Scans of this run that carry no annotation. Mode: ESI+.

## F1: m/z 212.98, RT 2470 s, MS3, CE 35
185.130 100

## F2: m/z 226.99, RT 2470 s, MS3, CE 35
199.182 100

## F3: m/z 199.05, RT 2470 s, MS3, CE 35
171.120 100
85.808 2

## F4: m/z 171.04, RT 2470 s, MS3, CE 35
153.854 4
142.981 16
99.881 2
72.670 3
71.963 100

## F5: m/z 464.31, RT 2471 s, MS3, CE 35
446.293 8
436.281 100
367.135 6
365.492 2
351.372 41
350.610 4
323.323 3
252.203 6

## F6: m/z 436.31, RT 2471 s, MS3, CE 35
419.235 4
351.278 100
339.455 4
323.238 28
265.001 5
254.263 6
252.124 3
236.995 4

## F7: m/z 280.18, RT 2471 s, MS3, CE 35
263.026 100
262.053 51
246.181 3
245.057 6
234.083 4
166.032 3

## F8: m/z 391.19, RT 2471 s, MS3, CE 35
373.327 5
363.145 7
346.132 5
306.014 6
278.175 19
277.144 100
249.136 19

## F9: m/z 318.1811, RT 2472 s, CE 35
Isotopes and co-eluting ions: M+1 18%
300.153 3
204.991 100
188.047 12

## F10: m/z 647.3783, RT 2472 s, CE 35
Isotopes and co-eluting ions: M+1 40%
629.395 6
628.348 3
528.288 2
431.249 100
403.211 34
386.199 5
332.122 21
261.103 5
217.193 5

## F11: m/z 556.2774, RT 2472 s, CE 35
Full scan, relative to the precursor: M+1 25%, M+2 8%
539.289 51
538.315 63
537.347 94
520.483 5
511.221 20
510.329 17
449.998 12
443.227 8
424.288 10
407.218 20
391.193 69
342.877 6
329.328 13
328.251 63
280.088 100
277.109 8
263.104 21
262.271 21
246.140 12
245.168 8
200.062 9
197.130 4

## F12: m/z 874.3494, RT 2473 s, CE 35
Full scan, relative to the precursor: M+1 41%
856.284 41
838.490 11
828.261 5
757.270 100
739.291 95
729.469 11
721.260 23
711.225 17
703.321 5
694.382 5
693.310 6
672.470 13
654.310 6
594.316 48
576.218 55
558.272 32
557.305 5
555.258 6
540.345 6
465.181 14
447.336 6
392.215 8

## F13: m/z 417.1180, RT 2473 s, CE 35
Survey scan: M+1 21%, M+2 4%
400.289 3
399.432 2
321.312 5
256.050 100
255.049 96
237.083 2
209.196 4

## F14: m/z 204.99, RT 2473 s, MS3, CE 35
187.994 100

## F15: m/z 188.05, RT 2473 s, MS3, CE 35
170.085 3
146.026 100
144.038 14

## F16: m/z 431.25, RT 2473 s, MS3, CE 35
403.334 100
402.719 11
386.188 6
360.141 7
332.097 32
318.123 13
284.120 6
261.146 4

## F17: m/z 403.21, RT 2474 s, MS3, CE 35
386.249 26
385.195 3
332.116 100
318.108 3
315.112 29
287.238 21
283.953 4
261.107 30
239.067 2
233.116 3
143.137 3

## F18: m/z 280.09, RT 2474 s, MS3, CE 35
263.092 100
262.061 46
246.073 2
245.259 5
166.142 3

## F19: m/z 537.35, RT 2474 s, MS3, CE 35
520.416 11
519.434 7
509.249 8
406.417 27
378.565 4
328.248 100
307.070 3
296.430 3
210.036 43
197.039 26
182.181 15
169.402 4

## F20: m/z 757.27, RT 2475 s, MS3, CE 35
739.603 100
738.979 58
721.517 4
712.408 13
666.679 4
610.387 5
592.218 11
576.076 9
555.177 37
525.660 10
489.371 2
444.302 7
425.964 3
358.162 2
328.338 7

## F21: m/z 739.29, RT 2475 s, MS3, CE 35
722.225 9
721.403 100
711.680 19
711.007 23
703.713 21
702.712 15
692.928 16
634.402 6
633.400 6
610.265 5
576.426 15
574.154 17
558.347 19
556.187 5
555.482 19
537.370 5
463.299 12
447.121 9
429.017 7
265.160 11
263.175 28
217.183 4

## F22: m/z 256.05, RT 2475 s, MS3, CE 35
238.105 22
228.135 59
208.977 10
200.018 100
182.167 12
180.986 13
166.256 7
158.143 6
142.229 6
138.036 32
136.873 19

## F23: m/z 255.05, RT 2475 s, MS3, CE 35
238.254 23
237.198 34
228.030 47
227.174 60
210.902 9
210.164 9
209.243 10
200.150 41
199.049 100
182.298 5
165.136 3
158.959 3
157.107 14
146.125 11
144.854 9
141.796 5
137.855 19
136.960 51
134.758 7
129.983 5
122.187 13
120.966 7

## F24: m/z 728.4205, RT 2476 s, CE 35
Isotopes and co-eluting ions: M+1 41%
710.493 10
611.324 2
597.362 60
579.291 5
544.347 100
498.251 10
484.329 2
480.254 3
431.318 7
413.323 8
314.242 2

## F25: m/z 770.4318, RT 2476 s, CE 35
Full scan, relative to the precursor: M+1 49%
752.493 5
623.464 2
544.280 7
526.302 100
525.354 8
508.296 16
498.495 22
497.856 5
481.299 11
480.168 6
413.132 18
395.237 7
385.290 3
368.240 5
367.198 4
358.299 8
300.134 3
245.079 5

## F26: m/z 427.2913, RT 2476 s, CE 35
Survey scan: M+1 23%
409.309 16
381.325 12
328.199 72
314.313 7
312.154 2
310.151 8
296.156 100
268.284 2
264.093 4
263.130 8
262.102 4
261.028 9
233.152 4
231.169 24
197.036 52
169.109 10

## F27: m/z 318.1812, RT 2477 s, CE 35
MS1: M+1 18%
300.215 3
204.987 100
188.012 11

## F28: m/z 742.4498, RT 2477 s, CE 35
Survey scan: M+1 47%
724.674 5
723.852 3
683.432 17
666.134 3
629.486 13
611.465 2
568.412 41
540.364 8
532.211 7
469.357 8
467.268 2
464.305 100
459.315 15
455.337 8
436.348 18
351.271 9
344.163 32
323.166 5
279.285 3
245.026 14

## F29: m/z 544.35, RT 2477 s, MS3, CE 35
526.292 13
508.333 5
498.466 3
457.277 3
447.172 2
413.263 100
395.298 3
385.304 23
326.157 2
314.199 22
296.164 10
229.180 3
185.089 2

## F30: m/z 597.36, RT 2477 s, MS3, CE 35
579.431 100
569.339 32
561.389 8
551.424 11
510.371 2
508.304 3
498.271 4
484.265 48
481.970 4
480.334 3
466.277 14
462.349 5
413.188 23
397.112 2
395.217 10
385.073 2
369.257 2
367.215 3
331.273 2
314.202 10
296.237 9

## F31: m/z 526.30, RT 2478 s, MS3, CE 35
509.285 5
508.250 58
498.401 91
481.274 34
480.240 32
463.073 4
441.468 5
437.299 5
413.237 100
410.991 11
409.240 3
395.169 21
367.238 11
358.246 3
342.189 6
340.271 3
300.185 12
298.253 3
295.095 5
254.178 3
227.028 15
199.055 4

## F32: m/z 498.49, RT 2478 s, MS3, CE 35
491.005 3
481.298 100
463.308 3
453.173 7
413.236 15
368.192 14
366.449 3
350.404 3
298.119 2
295.144 6
279.273 4
267.280 8
227.165 6
225.050 3

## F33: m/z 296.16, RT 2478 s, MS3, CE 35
278.265 2
268.016 25
251.084 5
250.418 2
227.299 6
197.030 100
179.111 3
170.085 2
169.201 4

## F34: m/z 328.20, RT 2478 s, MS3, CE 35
310.152 4
231.116 4
197.087 100
169.127 21

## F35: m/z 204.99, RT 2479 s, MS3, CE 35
188.078 100

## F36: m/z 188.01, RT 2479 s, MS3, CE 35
170.130 3
160.115 3
146.037 100
144.142 10

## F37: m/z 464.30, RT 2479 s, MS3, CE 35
446.235 5
436.312 100
420.154 3
395.085 4
375.008 2
367.261 5
365.221 3
351.357 50
350.283 3
339.341 2
323.246 3
252.198 6
211.220 2

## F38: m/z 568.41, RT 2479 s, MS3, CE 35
540.448 100
481.561 5
471.535 4
469.308 77
457.226 8
455.371 32
440.995 6
344.201 94
316.198 10
282.305 3
245.105 52
217.192 10

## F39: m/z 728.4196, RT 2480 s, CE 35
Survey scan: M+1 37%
710.487 8
597.351 69
579.293 5
544.327 100
526.347 2
498.280 9
484.254 2
480.255 4
431.271 3
413.281 7

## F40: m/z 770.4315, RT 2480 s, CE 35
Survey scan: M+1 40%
752.389 5
544.311 7
526.254 100
508.281 8
498.466 20
481.275 11
480.295 5
413.271 22
395.164 6
385.363 4
368.201 3
367.257 5
358.258 4
300.185 4
245.118 4

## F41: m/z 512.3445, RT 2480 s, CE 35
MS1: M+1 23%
494.282 6
423.376 6
326.123 23
300.247 37
286.210 5
281.089 8
213.002 9
187.077 100

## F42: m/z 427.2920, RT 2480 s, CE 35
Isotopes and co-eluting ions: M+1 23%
409.206 15
381.359 14
328.266 85
314.219 5
310.288 10
296.099 100
268.010 7
264.243 7
263.129 11
262.114 7
261.022 13
234.062 3
233.067 5
231.131 26
196.974 48
169.109 16

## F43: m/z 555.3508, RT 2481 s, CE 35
538.369 17
537.385 100
520.327 3
440.229 2
424.396 4
407.090 16
379.223 3
328.249 79
197.096 9
169.016 3

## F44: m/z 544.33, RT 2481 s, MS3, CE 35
526.434 16
508.438 2
498.352 3
457.392 4
413.239 100
395.138 4
385.213 22
360.337 2
342.157 3
316.172 3
314.121 21
296.238 5
185.005 3

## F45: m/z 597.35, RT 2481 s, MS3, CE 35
579.388 100
569.495 32
561.356 12
551.445 10
500.391 3
498.224 8
484.313 49
482.293 5
480.704 2
466.275 15
464.305 3
462.279 9
413.224 20
395.192 13
385.336 3
367.150 5
314.201 6
296.171 6

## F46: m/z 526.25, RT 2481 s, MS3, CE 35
508.952 2
508.235 75
498.439 88
481.339 42
480.293 29
463.317 5
437.208 8
413.151 100
411.292 4
395.047 31
385.358 5
383.073 5
367.224 13
358.294 13
342.187 11
300.063 12
298.221 5
295.057 3
253.289 3
227.123 9
199.069 6

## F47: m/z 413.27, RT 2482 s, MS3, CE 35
395.159 26
392.010 4
385.318 100
370.297 2
368.369 8
367.162 23
328.632 4
324.724 3
300.069 67
297.999 5
255.198 4
253.044 16
227.066 5
199.115 4
187.166 9
184.465 4
159.103 7

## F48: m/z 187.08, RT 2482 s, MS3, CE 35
141.048 4
69.866 100

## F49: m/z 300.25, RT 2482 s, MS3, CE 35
211.087 100
187.065 97
183.070 12

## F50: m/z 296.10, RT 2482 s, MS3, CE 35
268.078 32
251.276 5
250.145 8
227.165 3
199.080 4
197.031 100
169.013 2

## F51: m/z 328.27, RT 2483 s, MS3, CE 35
310.225 7
215.394 2
197.050 100
169.035 18

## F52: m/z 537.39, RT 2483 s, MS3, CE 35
519.401 6
438.215 3
406.247 26
378.291 4
328.226 100
307.014 3
210.077 36
197.032 21
182.140 12
169.095 4

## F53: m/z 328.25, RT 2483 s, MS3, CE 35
310.230 5
197.002 100
169.107 25

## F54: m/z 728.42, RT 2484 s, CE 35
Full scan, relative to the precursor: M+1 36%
710.575 9
597.319 69
579.266 6
569.284 2
544.344 100
498.307 11
480.239 3
413.328 9
314.344 2

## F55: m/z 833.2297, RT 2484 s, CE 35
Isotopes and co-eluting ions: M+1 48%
816.563 12
815.402 100
814.280 21
795.207 17
789.603 14
786.357 19
783.877 13
740.975 15
716.858 19
714.620 21
702.529 20
701.343 23
700.541 11
652.496 18
615.416 12
607.254 13
605.204 12
592.225 13
589.393 21
574.077 16
511.877 12
433.366 11

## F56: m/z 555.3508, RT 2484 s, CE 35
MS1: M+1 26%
538.343 18
537.370 100
520.297 5
440.244 3
424.336 5
407.298 15
406.689 4
379.039 3
328.229 87
197.093 9
169.137 2

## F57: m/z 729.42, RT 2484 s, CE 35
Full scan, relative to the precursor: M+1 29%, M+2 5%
711.417 2
710.397 9
598.320 13
597.329 66
579.271 3
545.322 19
544.343 100
499.420 2
498.263 10
484.328 3
480.376 2
413.251 5
314.189 2

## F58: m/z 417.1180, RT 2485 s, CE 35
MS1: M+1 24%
256.109 69
255.138 100

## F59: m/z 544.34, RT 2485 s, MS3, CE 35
526.359 13
508.280 3
498.396 2
457.270 2
413.201 100
395.278 4
385.204 21
360.190 3
314.171 21
296.162 5
229.050 2
185.013 5

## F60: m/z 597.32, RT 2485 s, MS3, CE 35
579.320 100
569.378 36
561.362 10
552.503 2
551.374 6
498.295 8
484.322 51
482.150 3
466.339 22
464.153 2
462.136 11
427.419 2
413.284 27
395.189 14
385.269 4
369.238 3
367.043 3
331.163 3
314.207 7
296.197 5

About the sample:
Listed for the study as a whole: food metagenome, blank sample
Mass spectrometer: LTQ-FT (Thermo Fisher Scientific)
This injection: organism: food metagenome; food: Natto
Title: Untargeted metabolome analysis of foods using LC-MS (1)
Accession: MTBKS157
